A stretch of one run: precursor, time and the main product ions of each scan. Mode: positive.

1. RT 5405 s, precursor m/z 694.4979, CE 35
{607.4373: 56; 663.3941: 1000}

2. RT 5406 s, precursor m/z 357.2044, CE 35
{257.0922: 1000; 315.3006: 44; 333.2068: 29; 338.3356: 53; 339.2820: 72}

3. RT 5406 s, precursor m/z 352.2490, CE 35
{170.8469: 132; 265.3185: 129; 281.9632: 135; 295.1842: 146; 305.9960: 236; 307.0272: 120; 311.3118: 1000; 333.3740: 253; 334.2928: 570; 335.2791: 198}

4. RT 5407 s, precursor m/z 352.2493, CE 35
{110.8910: 471; 252.1947: 379; 258.0506: 625; 260.1072: 405; 269.1046: 380; 280.1543: 348; 282.2278: 648; 311.3304: 1000; 322.3602: 379; 324.7081: 655}

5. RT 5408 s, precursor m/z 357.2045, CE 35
{257.1216: 1000; 339.3474: 28}

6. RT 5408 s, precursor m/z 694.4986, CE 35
{607.3946: 64; 663.4091: 1000}

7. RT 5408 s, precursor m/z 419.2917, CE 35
{189.2328: 202; 207.1387: 181; 211.1208: 38; 217.0708: 214; 235.0403: 1000; 286.7185: 42; 293.2777: 46; 318.8038: 195; 400.2633: 47; 401.2969: 364}

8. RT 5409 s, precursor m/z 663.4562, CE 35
{495.3024: 34; 496.4443: 24; 551.3164: 372; 552.4151: 257; 607.4023: 1000; 608.4026: 620}

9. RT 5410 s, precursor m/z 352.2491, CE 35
{138.0966: 161; 145.1034: 136; 227.1472: 86; 275.8775: 133; 293.3254: 247; 308.7803: 115; 311.3295: 988; 320.2875: 130; 324.2490: 197; 334.2871: 1000}

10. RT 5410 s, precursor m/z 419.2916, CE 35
{189.1239: 292; 207.1355: 269; 217.1863: 328; 235.0993: 1000; 285.1804: 102; 318.9699: 193; 373.3336: 87; 375.3541: 123; 382.4332: 80; 401.3746: 357}

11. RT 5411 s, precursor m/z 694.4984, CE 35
{607.3367: 60; 663.3852: 1000}

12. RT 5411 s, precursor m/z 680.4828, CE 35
{328.0637: 294; 364.4493: 239; 484.2945: 226; 518.2183: 253; 538.7413: 213; 585.7567: 227; 644.2128: 346; 661.0950: 589; 661.7425: 1000; 663.3764: 403}

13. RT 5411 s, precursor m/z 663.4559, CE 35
{495.3291: 44; 496.4942: 24; 551.3181: 424; 552.3812: 318; 607.3374: 1000; 608.3532: 835}

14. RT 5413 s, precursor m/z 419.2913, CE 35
{189.1490: 232; 207.1330: 122; 217.2158: 270; 235.0761: 1000; 247.0941: 59; 319.0178: 250; 361.1764: 53; 363.1276: 77; 373.2970: 76; 401.3601: 225}

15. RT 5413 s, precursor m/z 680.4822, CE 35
{367.3342: 271; 393.1964: 297; 456.9981: 273; 534.4312: 239; 577.1818: 254; 582.4890: 242; 636.3142: 286; 657.6337: 254; 661.4995: 641; 662.4800: 1000}

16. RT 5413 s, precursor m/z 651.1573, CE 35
{271.0971: 1000; 433.1572: 58; 475.2163: 34; 519.2124: 697; 565.1442: 41; 632.6099: 30}

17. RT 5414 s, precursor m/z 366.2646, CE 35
{189.1464: 61; 207.1917: 83; 217.2016: 96; 235.1972: 336; 266.1714: 164; 320.2357: 39; 323.3497: 26; 347.3600: 918; 348.4135: 1000; 349.2191: 21}

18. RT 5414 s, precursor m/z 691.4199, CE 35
{257.1178: 108; 357.1951: 1000; 511.8177: 27; 528.7738: 33; 529.5560: 65; 672.9030: 77; 673.5765: 62}

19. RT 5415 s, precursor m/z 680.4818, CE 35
{301.2055: 280; 529.5856: 209; 555.5664: 231; 577.9409: 240; 589.5796: 447; 645.6346: 325; 653.5938: 209; 661.3859: 197; 662.4982: 1000; 663.6581: 542}

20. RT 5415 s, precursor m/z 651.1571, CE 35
{271.1626: 1000; 433.1337: 35; 475.2774: 34; 519.1211: 665; 565.2046: 57; 632.5305: 27; 633.4667: 48}

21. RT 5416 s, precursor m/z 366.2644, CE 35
{189.0698: 33; 217.2073: 75; 235.0666: 187; 248.2671: 22; 260.0136: 26; 266.1127: 200; 347.3212: 1000; 348.4247: 761; 349.2968: 43}

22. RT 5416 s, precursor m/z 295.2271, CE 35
{179.1486: 43; 249.2062: 31; 259.2535: 22; 277.1419: 1000}

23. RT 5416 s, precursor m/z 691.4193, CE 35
{257.1397: 136; 357.2252: 1000; 439.3941: 21; 529.5897: 58; 530.4933: 21; 578.4173: 33; 589.3231: 28; 672.9576: 86; 673.7291: 50}

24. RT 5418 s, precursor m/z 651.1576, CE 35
{271.0794: 1000; 433.1913: 46; 475.1852: 32; 519.2135: 642; 565.0692: 56; 632.4430: 28; 633.3862: 27}

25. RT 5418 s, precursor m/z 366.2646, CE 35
{189.0898: 75; 207.1170: 40; 217.1585: 88; 235.0494: 344; 266.0968: 303; 324.0378: 33; 325.3621: 24; 347.3303: 1000; 348.3824: 729; 349.3385: 42}

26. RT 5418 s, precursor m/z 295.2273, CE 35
{179.0945: 38; 249.2471: 25; 259.2501: 22; 277.1645: 1000}

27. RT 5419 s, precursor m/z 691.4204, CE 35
{257.0950: 135; 357.1578: 1000; 529.6295: 51; 591.0024: 25; 603.7623: 26; 635.6812: 29; 638.8272: 29; 673.4742: 39}

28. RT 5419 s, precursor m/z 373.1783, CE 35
{150.9788: 134; 194.7997: 75; 235.0387: 83; 312.9884: 304; 328.1556: 249; 337.6953: 83; 343.1078: 150; 355.2220: 537; 356.2646: 1000; 356.9913: 97}

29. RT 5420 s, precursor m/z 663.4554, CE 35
{495.4304: 50; 551.3365: 454; 607.3588: 1000}

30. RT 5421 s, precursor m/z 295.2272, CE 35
{179.1600: 40; 249.2390: 27; 277.1628: 1000}

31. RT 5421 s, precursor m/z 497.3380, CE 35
{185.0312: 327; 435.4349: 21; 441.3071: 42; 478.8733: 38; 479.4833: 1000}

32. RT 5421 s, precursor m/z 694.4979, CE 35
{607.3942: 36; 608.5174: 35; 663.4225: 1000; 664.3929: 671}

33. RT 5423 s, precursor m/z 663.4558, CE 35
{495.3629: 50; 551.4063: 434; 607.3757: 1000}

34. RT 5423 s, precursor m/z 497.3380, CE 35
{184.9973: 309; 479.4372: 1000}

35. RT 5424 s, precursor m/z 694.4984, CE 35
{607.4394: 43; 608.5076: 46; 663.4276: 1000; 664.3817: 725}

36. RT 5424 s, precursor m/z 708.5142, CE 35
{607.3151: 136; 663.4643: 1000}

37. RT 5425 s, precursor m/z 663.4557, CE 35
{495.3370: 46; 551.3984: 463; 607.3534: 1000}

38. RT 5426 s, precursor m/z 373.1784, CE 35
{120.9476: 421; 191.1271: 123; 230.9332: 135; 273.0408: 525; 279.2172: 95; 313.2119: 133; 326.2657: 194; 327.2817: 147; 337.2360: 220; 355.3854: 1000}

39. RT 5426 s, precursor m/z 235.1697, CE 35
{119.0165: 87; 121.0054: 279; 133.0498: 83; 137.0258: 86; 141.0155: 118; 175.0814: 369; 179.0988: 505; 189.1511: 844; 199.1872: 75; 217.1194: 1000}

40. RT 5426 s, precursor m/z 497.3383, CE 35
{185.0614: 286; 441.2743: 110; 479.4477: 1000}

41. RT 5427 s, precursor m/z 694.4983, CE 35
{607.3523: 55; 608.3823: 48; 663.4106: 1000; 664.4283: 753}

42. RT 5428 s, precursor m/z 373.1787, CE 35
{120.9358: 243; 176.9183: 103; 273.0938: 287; 312.1371: 112; 325.2529: 116; 326.3003: 405; 327.2354: 184; 354.3816: 723; 355.2873: 1000; 357.1592: 204}

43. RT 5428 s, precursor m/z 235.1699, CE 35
{121.0234: 261; 125.0353: 109; 133.0710: 95; 137.0264: 99; 141.0051: 98; 175.0588: 386; 179.1160: 754; 189.1647: 832; 199.1345: 93; 217.0916: 1000}

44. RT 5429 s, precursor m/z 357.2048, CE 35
{257.0773: 1000; 314.6929: 26; 325.3493: 30; 338.3849: 91; 339.2274: 98}

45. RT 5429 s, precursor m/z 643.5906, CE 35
{424.4648: 77; 449.2186: 79; 525.6044: 84; 537.4967: 90; 545.5802: 78; 557.9586: 135; 584.8530: 168; 598.0692: 77; 625.4998: 1000; 626.2672: 103}

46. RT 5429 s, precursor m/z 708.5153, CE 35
{607.4055: 116; 663.4573: 1000}

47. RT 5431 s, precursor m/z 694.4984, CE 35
{607.4313: 59; 663.3799: 1000}

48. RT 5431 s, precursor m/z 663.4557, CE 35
{495.3306: 44; 496.4232: 22; 551.3288: 395; 552.4072: 291; 607.4000: 1000; 608.4634: 717}

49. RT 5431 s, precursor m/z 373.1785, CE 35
{120.8815: 378; 253.3077: 79; 313.3012: 96; 326.1873: 236; 327.3714: 94; 329.2525: 140; 339.1783: 67; 354.3823: 746; 355.3357: 1000; 357.0238: 205}

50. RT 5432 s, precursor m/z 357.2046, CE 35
{122.9551: 27; 247.1644: 57; 257.1107: 1000; 315.0562: 62; 315.9211: 32; 333.2605: 25; 338.3463: 143; 339.3501: 202}

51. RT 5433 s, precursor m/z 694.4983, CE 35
{607.4318: 64; 663.3852: 1000}

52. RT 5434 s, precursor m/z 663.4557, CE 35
{495.3224: 29; 496.4876: 27; 551.3345: 373; 552.4096: 305; 607.3997: 1000; 608.4736: 771}

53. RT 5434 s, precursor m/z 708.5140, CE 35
{607.3914: 128; 663.3751: 1000}

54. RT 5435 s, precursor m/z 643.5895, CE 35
{401.4435: 61; 455.7782: 91; 501.2916: 123; 521.3486: 107; 567.4525: 95; 569.8577: 60; 583.4034: 65; 597.4173: 122; 625.4750: 1000; 626.5118: 60}

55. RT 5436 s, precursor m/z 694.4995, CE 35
{607.4615: 68; 663.4294: 1000}

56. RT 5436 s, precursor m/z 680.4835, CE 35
{283.2300: 870; 300.2737: 655; 305.9945: 834; 401.4078: 957; 412.5029: 649; 492.2768: 737; 548.9459: 690; 606.4008: 885; 620.5887: 655; 662.7653: 1000}

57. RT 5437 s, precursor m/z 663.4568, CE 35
{495.3385: 39; 496.4224: 33; 551.3619: 360; 552.3979: 279; 607.3787: 1000; 608.3890: 726}

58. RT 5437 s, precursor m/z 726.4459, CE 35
{297.3177: 202; 335.3731: 158; 431.3207: 116; 529.3940: 1000; 663.3237: 175; 677.6163: 126; 691.3684: 334; 703.1389: 163; 707.8116: 483; 708.8189: 152}

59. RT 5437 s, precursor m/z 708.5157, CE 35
{607.3886: 182; 663.3745: 1000}

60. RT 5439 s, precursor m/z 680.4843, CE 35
{401.3862: 604; 437.6915: 610; 527.7921: 566; 536.7916: 489; 577.4997: 466; 590.6064: 533; 634.2721: 544; 639.7961: 489; 661.8380: 1000; 662.4776: 895}

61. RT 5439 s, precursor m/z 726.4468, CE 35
{452.7133: 177; 511.5688: 195; 529.4396: 1000; 628.0215: 196; 663.3128: 458; 664.4901: 344; 680.3265: 191; 690.1786: 278; 707.9026: 379; 708.6857: 260}

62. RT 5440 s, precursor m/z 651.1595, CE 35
{271.0851: 1000; 433.2136: 60; 475.2360: 28; 493.5044: 31; 519.2120: 732; 565.2678: 66; 633.4169: 32}

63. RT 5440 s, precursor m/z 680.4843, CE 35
{286.0409: 49; 301.1775: 1000; 505.0146: 50; 549.2397: 473; 625.6409: 64; 640.4983: 38; 645.5098: 61; 653.2535: 45; 663.4263: 168; 664.8392: 31}

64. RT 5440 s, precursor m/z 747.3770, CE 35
{397.2369: 357; 434.4216: 319; 507.4343: 362; 560.7182: 434; 575.6530: 315; 656.6927: 513; 673.5639: 550; 679.4210: 531; 728.5197: 1000; 729.5569: 624}

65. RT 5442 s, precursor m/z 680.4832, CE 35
{349.2819: 253; 367.2263: 173; 431.3134: 174; 450.3966: 188; 510.7845: 151; 567.7584: 196; 632.6895: 174; 635.7949: 162; 661.9702: 1000; 662.8230: 544}

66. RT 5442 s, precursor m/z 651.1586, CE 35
{271.1624: 1000; 433.1634: 41; 475.1623: 41; 493.4991: 52; 501.2062: 25; 519.2317: 686; 565.3196: 51; 632.5436: 27; 633.3043: 34}

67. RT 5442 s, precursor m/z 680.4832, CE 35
{301.0488: 1000; 451.2559: 41; 459.4271: 29; 463.2433: 43; 505.2174: 106; 521.4432: 31; 548.5593: 57; 549.2859: 708; 600.9733: 31; 663.2857: 188}

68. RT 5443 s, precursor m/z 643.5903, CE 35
{245.1029: 78; 335.3343: 74; 472.4965: 66; 573.8167: 103; 584.3541: 89; 602.0264: 220; 607.1650: 74; 607.8132: 70; 625.4625: 1000; 626.4006: 239}

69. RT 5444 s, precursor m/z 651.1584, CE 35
{271.0894: 1000; 433.1479: 60; 475.2437: 30; 493.4351: 27; 519.2437: 608; 565.2270: 43; 632.7709: 28}

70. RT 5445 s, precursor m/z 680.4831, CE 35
{286.2816: 103; 301.1321: 1000; 309.2330: 33; 397.2794: 26; 401.4236: 35; 549.1341: 621; 595.3284: 64; 614.8173: 23; 663.3698: 192; 664.3870: 56}

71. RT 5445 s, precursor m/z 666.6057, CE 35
{552.3580: 83; 553.4668: 300; 554.5455: 193; 599.5767: 123; 607.4716: 109; 609.4384: 320; 610.4114: 1000; 634.4598: 89; 648.5198: 297; 649.8059: 96}

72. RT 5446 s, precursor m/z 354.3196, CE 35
{295.2275: 81; 313.2090: 1000; 331.0502: 515; 336.3327: 89}

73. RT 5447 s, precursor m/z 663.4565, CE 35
{495.4055: 46; 551.3127: 452; 607.3736: 1000}

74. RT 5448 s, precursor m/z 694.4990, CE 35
{607.2626: 49; 608.4932: 28; 663.3729: 1000; 664.4200: 571}

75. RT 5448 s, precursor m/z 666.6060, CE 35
{397.2479: 100; 552.4909: 60; 553.3243: 205; 554.3139: 415; 609.3695: 226; 610.3664: 1000; 632.4343: 192; 643.5728: 97; 648.3558: 277; 649.3082: 146}

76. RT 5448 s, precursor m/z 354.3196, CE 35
{295.2870: 39; 313.2074: 1000; 331.0513: 485; 336.2878: 113}

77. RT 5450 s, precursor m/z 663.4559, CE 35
{495.3834: 55; 551.4141: 473; 607.3380: 1000}

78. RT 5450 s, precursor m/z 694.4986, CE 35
{607.3965: 67; 608.5255: 44; 663.3934: 1000; 664.3874: 743}

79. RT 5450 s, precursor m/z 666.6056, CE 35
{257.1578: 61; 469.9864: 60; 546.6214: 72; 553.3514: 151; 554.5606: 154; 609.3442: 436; 610.4198: 1000; 639.2448: 77; 647.6349: 63; 648.4117: 164}

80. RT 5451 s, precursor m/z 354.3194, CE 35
{295.1692: 83; 313.3047: 1000; 331.1075: 469; 336.2845: 127}

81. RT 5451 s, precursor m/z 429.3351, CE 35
{139.0422: 82; 157.0903: 54; 273.2192: 29; 315.3320: 22; 393.3799: 54; 410.4991: 41; 411.4162: 1000}

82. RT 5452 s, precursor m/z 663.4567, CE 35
{495.3251: 46; 551.3327: 450; 607.3453: 1000}

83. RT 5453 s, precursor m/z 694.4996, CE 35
{607.4328: 49; 608.4518: 49; 663.4225: 1000; 664.4063: 819}

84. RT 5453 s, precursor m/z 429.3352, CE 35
{139.0173: 95; 157.0237: 29; 273.2518: 27; 341.1762: 23; 393.3970: 65; 411.3430: 1000}

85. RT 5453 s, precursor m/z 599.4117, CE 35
{221.1171: 292; 277.1828: 64; 364.0482: 72; 365.3903: 129; 391.4418: 97; 427.4620: 95; 507.5270: 871; 563.4087: 94; 580.8439: 134; 581.5436: 1000}

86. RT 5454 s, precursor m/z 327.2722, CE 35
{129.0058: 31; 214.1873: 47; 227.0827: 28; 228.1120: 43; 249.2055: 36; 250.3026: 49; 296.7910: 24; 300.2628: 33; 309.2199: 302; 310.2050: 1000}

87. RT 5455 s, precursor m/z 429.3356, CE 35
{139.0473: 106; 157.0387: 38; 273.2205: 24; 341.1349: 32; 393.4319: 59; 411.3322: 1000}

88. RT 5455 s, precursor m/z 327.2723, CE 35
{129.0271: 31; 214.1065: 42; 228.1145: 44; 249.2638: 37; 250.2711: 59; 279.3454: 32; 282.2888: 48; 292.2784: 32; 309.2531: 274; 310.2164: 1000}

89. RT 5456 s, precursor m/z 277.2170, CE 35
{135.0686: 181; 149.0844: 240; 163.0845: 162; 165.0764: 252; 179.1246: 182; 207.0562: 185; 221.2128: 217; 235.2404: 1000; 241.2555: 299; 259.1201: 569}

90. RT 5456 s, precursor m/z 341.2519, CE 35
{121.0553: 22; 143.0576: 29; 168.9789: 39; 173.1041: 39; 187.0505: 34; 223.2621: 26; 247.2596: 25; 305.2814: 37; 323.2785: 1000}

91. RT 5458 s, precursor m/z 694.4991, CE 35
{607.4494: 63; 663.3972: 1000}

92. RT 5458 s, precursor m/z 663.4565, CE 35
{495.4258: 26; 496.3109: 34; 551.3576: 379; 552.3067: 301; 607.3623: 1000; 608.3927: 769}

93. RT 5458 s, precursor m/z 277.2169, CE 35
{149.0736: 156; 163.1595: 165; 165.0857: 265; 179.1389: 209; 207.0963: 149; 221.1406: 156; 231.2409: 139; 235.1587: 1000; 241.2262: 314; 259.2978: 445}

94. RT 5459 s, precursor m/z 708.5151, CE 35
{607.3432: 149; 663.4741: 1000; 690.5533: 20}

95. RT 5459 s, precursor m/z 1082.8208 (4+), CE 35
{414.3243: 155; 852.0179: 302; 916.2891: 350; 917.3035: 1000; 1226.0162: 172; 1246.8323: 590; 1247.6060: 462; 1304.6190: 395; 1305.2229: 403; 1625.7977: 165}

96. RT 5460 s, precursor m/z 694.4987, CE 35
{607.3755: 69; 663.3419: 1000}

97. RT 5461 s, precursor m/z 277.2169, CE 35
{135.0814: 162; 149.0200: 174; 161.1252: 141; 165.1096: 234; 179.1302: 192; 221.1623: 148; 231.1291: 140; 235.1823: 1000; 241.2375: 288; 259.2820: 461}

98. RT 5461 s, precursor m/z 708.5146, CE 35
{607.4480: 169; 663.3397: 1000}

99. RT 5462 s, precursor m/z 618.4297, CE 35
{232.9586: 187; 295.2491: 131; 383.3896: 130; 572.4355: 146; 582.4194: 603; 583.1873: 162; 597.5208: 170; 599.5329: 228; 600.3864: 1000; 601.3002: 132}

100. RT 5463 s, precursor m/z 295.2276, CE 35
{277.1958: 1000}

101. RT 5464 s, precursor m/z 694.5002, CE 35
{607.4037: 62; 663.3847: 1000}

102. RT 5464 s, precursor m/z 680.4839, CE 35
{204.8631: 277; 366.7226: 278; 447.3076: 207; 545.0911: 233; 549.2903: 196; 567.4536: 365; 650.0784: 199; 661.6094: 735; 662.4157: 1000; 663.3474: 607}

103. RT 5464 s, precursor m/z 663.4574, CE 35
{495.3607: 35; 496.3727: 28; 551.3371: 404; 552.3754: 300; 607.3553: 1000; 608.3387: 702}

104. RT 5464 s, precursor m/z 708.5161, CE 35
{607.3351: 132; 663.3669: 1000}

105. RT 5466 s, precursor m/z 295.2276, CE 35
{277.1814: 1000}

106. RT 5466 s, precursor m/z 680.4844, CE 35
{331.6734: 176; 369.4264: 219; 426.3109: 270; 491.3178: 213; 613.0489: 213; 635.4086: 169; 647.4109: 221; 661.4113: 612; 662.5350: 521; 663.3696: 1000}

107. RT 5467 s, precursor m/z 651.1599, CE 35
{271.0659: 1000; 433.1407: 64; 475.1569: 40; 519.2255: 644; 565.2028: 82; 633.5013: 30}

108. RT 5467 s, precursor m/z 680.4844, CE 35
{301.1434: 1000; 462.9305: 42; 493.6543: 33; 549.2944: 439; 563.4590: 34; 594.9913: 64; 637.4838: 38; 649.1684: 36; 662.9899: 47; 663.7379: 154}

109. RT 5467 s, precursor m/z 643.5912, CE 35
{336.3113: 59; 349.2336: 1000; 350.3063: 137; 506.4992: 56; 548.3370: 86; 569.2697: 111; 611.5578: 81; 612.5665: 62; 625.3323: 730; 626.5555: 97}

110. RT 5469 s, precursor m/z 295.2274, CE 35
{277.1824: 1000}

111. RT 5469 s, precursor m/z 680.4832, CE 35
{301.1564: 198; 416.3902: 207; 426.2991: 157; 567.0285: 228; 580.4641: 203; 634.4771: 205; 661.4883: 412; 662.4921: 1000; 663.4074: 163; 670.7070: 177}

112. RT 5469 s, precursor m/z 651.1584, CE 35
{271.0644: 1000; 403.1390: 33; 433.1906: 54; 475.1956: 28; 501.2990: 25; 519.1616: 704; 565.1418: 50; 632.5225: 36; 633.4693: 25}

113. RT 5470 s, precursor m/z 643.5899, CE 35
{307.0555: 57; 348.2185: 97; 349.2799: 1000; 351.3174: 65; 355.3776: 80; 540.3192: 61; 597.0801: 60; 607.4631: 65; 625.4505: 568; 634.3243: 66}

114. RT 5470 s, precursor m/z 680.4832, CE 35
{258.1251: 39; 286.1269: 109; 301.1709: 1000; 343.1474: 70; 505.0554: 52; 549.2724: 649; 645.3603: 64; 662.7049: 160; 663.5400: 172; 664.3962: 74}

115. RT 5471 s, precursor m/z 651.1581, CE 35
{271.1268: 1000; 403.2079: 25; 433.2745: 39; 475.1599: 33; 519.1696: 618; 565.2225: 59; 632.5891: 26; 633.4789: 31}

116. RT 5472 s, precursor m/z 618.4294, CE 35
{221.1491: 293; 285.2684: 153; 361.1263: 115; 389.3377: 134; 475.3561: 133; 490.1459: 185; 572.2794: 160; 582.5573: 1000; 599.4683: 306; 600.4692: 770}

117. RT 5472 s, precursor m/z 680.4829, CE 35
{285.9925: 86; 301.2066: 1000; 385.2656: 36; 505.2059: 40; 531.2750: 38; 549.2784: 403; 595.4263: 68; 662.8108: 97; 663.5789: 176; 664.4359: 35}

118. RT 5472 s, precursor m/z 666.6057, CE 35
{436.3644: 69; 527.2943: 87; 553.4911: 128; 554.5547: 83; 566.7493: 65; 604.4006: 93; 609.4714: 199; 610.4407: 1000; 630.7753: 120; 648.3391: 373}

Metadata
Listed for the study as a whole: Petroselinum crispum, blank sample
Mass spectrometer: LTQ-FT (Thermo Fisher Scientific)
Run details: tissue: shoot; cultivar: Paramount; treatment: cultivation shelf grown, 15N labeled
Study: LC-MS analysis of parsley
Repository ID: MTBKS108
